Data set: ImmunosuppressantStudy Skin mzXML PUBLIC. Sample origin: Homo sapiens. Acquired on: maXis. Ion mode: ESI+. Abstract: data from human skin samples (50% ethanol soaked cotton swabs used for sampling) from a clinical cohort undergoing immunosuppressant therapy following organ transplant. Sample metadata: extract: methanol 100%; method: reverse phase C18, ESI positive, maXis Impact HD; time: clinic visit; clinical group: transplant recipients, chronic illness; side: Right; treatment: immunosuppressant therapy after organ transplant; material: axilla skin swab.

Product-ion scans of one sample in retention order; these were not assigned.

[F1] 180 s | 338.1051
# STRONG, over 50%
315.1573,276.8782,262.1287,251.0779,233.0642,217.1053,207.0538,189.0433,181.0377,89.0579

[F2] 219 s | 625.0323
# STRONG, over 50%
622.0284
# MEDIUM, 10 to 50%
623.0305,540.0052
# WEAK, up to 10%
558.0159,541.0107,477.9896,475.9916,415.9712,393.9719,331.9540

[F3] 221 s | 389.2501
# STRONG, over 50%
389.2486
# MEDIUM, 10 to 50%
227.0000
# WEAK, up to 10%
387.2283,330.9444,287.0173,214.9147,213.1070,205.0690,191.0607,109.0961

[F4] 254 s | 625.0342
# STRONG, over 50%
622.0289
# MEDIUM, 10 to 50%
623.0305,540.0057
# WEAK, up to 10%
558.0158,541.0082,477.9898,475.9927,413.9767,393.9724,331.9534

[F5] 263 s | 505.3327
# STRONG, over 50%
505.3332
# WEAK, up to 10%
429.1123,369.0240,316.9940,275.0981,243.0906,229.0840,110.0697

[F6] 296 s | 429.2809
# STRONG, over 50%
429.2823
# MEDIUM, 10 to 50%
387.2354
# WEAK, up to 10%
414.0618,388.2339,317.9316,309.9468,286.9962,183.0457,180.1153,83.0876

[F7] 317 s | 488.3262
# STRONG, over 50%
488.3248
# MEDIUM, 10 to 50%
446.2680,445.2739
# WEAK, up to 10%
411.2766,261.0591

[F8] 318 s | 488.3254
# STRONG, over 50%
488.3239
# MEDIUM, 10 to 50%
447.2790,445.2767,329.1969,137.0742,104.0068
# WEAK, up to 10%
429.2319,234.8986

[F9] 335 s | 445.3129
# STRONG, over 50%
445.3116
# WEAK, up to 10%
443.2693,409.9423,283.9843,151.1093,135.0046

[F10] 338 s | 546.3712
# STRONG, over 50%
546.3686
# MEDIUM, 10 to 50%
503.3151,343.9818,288.1542,203.0350,141.0026
# WEAK, up to 10%
297.9551,252.1212,249.1513,121.0683

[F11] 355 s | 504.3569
# STRONG, over 50%
504.3582
# WEAK, up to 10%
502.2322,402.8937,376.1817,299.1493,254.9848,163.1136

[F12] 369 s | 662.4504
# STRONG, over 50%
662.4517
# WEAK, up to 10%
620.3866,619.4012,619.3203,415.2334,299.9074,287.9042,255.1437,213.1142
